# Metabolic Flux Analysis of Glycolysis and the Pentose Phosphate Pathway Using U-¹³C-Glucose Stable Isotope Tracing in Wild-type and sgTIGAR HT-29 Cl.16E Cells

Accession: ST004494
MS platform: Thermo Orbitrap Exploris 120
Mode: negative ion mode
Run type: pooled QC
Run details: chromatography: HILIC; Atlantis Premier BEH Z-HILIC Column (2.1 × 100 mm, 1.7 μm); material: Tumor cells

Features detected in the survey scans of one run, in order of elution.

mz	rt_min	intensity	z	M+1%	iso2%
305.0230	2.27	1.6e5	-	-	-
145.0268	2.29	2.5e5	-	-	-
117.0207	2.29	1.6e5	-	-	-
80.0016	2.29	1.6e5	-	-	-
481.1543	2.29	1.6e5	-	-	-
317.1484	2.30	8.5e5	1	17	-
116.0176	2.30	2.1e5	-	-	-
399.1512	2.30	1.8e5	-	-	-
153.0306	2.30	1.3e5	-	-	-
243.0622	2.31	4.4e5	-	-	-
160.0074	2.31	3.8e5	-	-	-
244.9849	2.31	2.6e5	-	-	-
243.1601	2.31	1.6e5	-	-	-
208.0649	2.32	1.0e6	1	7	-
209.1547	2.32	5.1e5	-	-	-
376.0964	2.32	3.4e5	-	-	-
364.2815	2.32	3.2e5	-	-	-
85.0295	2.32	1.4e5	-	-	-
120.0316	2.32	4.6e5	-	-	-
436.2404	2.32	3.5e5	1	32	-
294.0934	2.32	2.5e5	-	-	-
359.1499	2.32	2.2e5	1	26	-
425.1756	2.32	2.0e5	-	-	-
269.1395	2.32	1.7e5	1	20	-
249.1357	2.32	1.5e5	-	-	-
352.0518	2.32	1.3e5	-	-	-
188.0460	2.33	7.1e5	-	-	-
378.1204	2.33	5.6e5	1	18	-
518.2435	2.33	4.7e5	1	20	-
272.0990	2.33	4.6e5	-	-	-
299.1380	2.33	4.2e5	1	14	-
131.0845	2.33	4.0e5	-	-	-
600.2467	2.33	3.0e5	1	21	-
89.0244	2.33	2.9e5	-	-	-
343.1723	2.33	2.7e5	1	30	24
377.1227	2.33	2.5e5	-	-	-
449.1941	2.33	2.5e5	-	-	-
70.0299	2.33	1.7e5	-	-	-
682.2490	2.33	1.6e5	-	-	-
298.1296	2.33	1.5e5	-	-	-
309.1728	2.33	1.4e5	-	-	-
448.1962	2.33	1.3e5	-	-	-
496.2488	2.33	1.3e5	-	-	-
531.1979	2.33	1.2e5	1	44	-
365.1668	2.34	8.2e5	1	18	-
116.9286	2.34	7.1e5	-	-	-
447.1700	2.34	6.6e5	1	21	-
313.0975	2.34	5.1e5	1	14	-
288.0765	2.34	4.2e5	-	-	-
529.1731	2.34	3.7e5	1	21	-
253.1445	2.34	2.8e5	1	21	-
201.0710	2.34	2.7e5	-	-	-
293.1758	2.34	2.3e5	1	26	-
265.1479	2.34	2.1e5	-	-	-
354.0760	2.34	2.1e5	1	23	-
246.0282	2.34	1.9e5	-	-	-
317.1016	2.34	1.6e5	-	-	-
611.1757	2.34	1.5e5	-	-	-
129.0194	2.34	1.4e5	-	-	-
504.2632	2.34	1.3e5	-	-	-
534.2174	2.34	1.2e5	-	-	-
190.0430	2.35	2.0e5	-	-	-
290.1609	2.35	1.7e5	-	-	-
423.1249	2.35	1.6e5	-	-	-
441.1530	2.35	1.4e5	-	-	-
463.1439	2.35	1.4e5	-	-	-
307.0470	2.36	2.3e5	-	-	-
306.0494	2.36	1.3e5	-	-	-
458.0994	2.37	1.9e5	-	-	-
119.9470	2.38	3.2e5	-	-	-
145.0268	2.39	2.0e5	-	-	-
160.0376	2.39	1.9e5	-	-	-
135.0425	2.39	1.7e5	-	-	-
154.9474	2.39	1.4e5	-	-	-
161.0217	2.39	1.4e5	-	-	-
117.0207	2.39	1.3e5	-	-	-
250.9757	2.39	1.2e5	-	-	-
116.9725	2.39	1.8e5	-	-	-
223.0202	2.41	1.8e5	-	-	-
387.0260	2.41	1.5e5	-	-	-
305.0231	2.42	2.2e5	1	12	-
181.0506	2.43	3.6e5	1	10	-
120.0316	2.44	8.9e5	-	-	-
214.0155	2.46	6.8e5	-	-	-
318.0005	2.46	1.6e5	-	-	-
235.9975	2.46	1.4e5	-	-	-
120.0316	2.48	1.1e6	-	-	-
287.0141	2.48	7.0e5	1	7	8
93.0206	2.48	5.3e5	-	-	-
160.0377	2.48	1.4e5	-	-	-
189.9711	2.49	3.0e5	-	-	-
458.0994	2.49	1.2e5	-	-	-
130.0797	2.50	3.3e5	-	-	-
449.0947	2.50	1.5e5	-	-	-
134.8946	2.50	5.8e5	-	-	-
94.9807	2.50	1.8e5	-	-	-
376.0965	2.50	1.7e5	-	-	-
367.0915	2.50	1.6e5	-	-	-
529.1729	2.50	1.5e5	-	-	-
201.0879	2.50	1.2e5	-	-	-
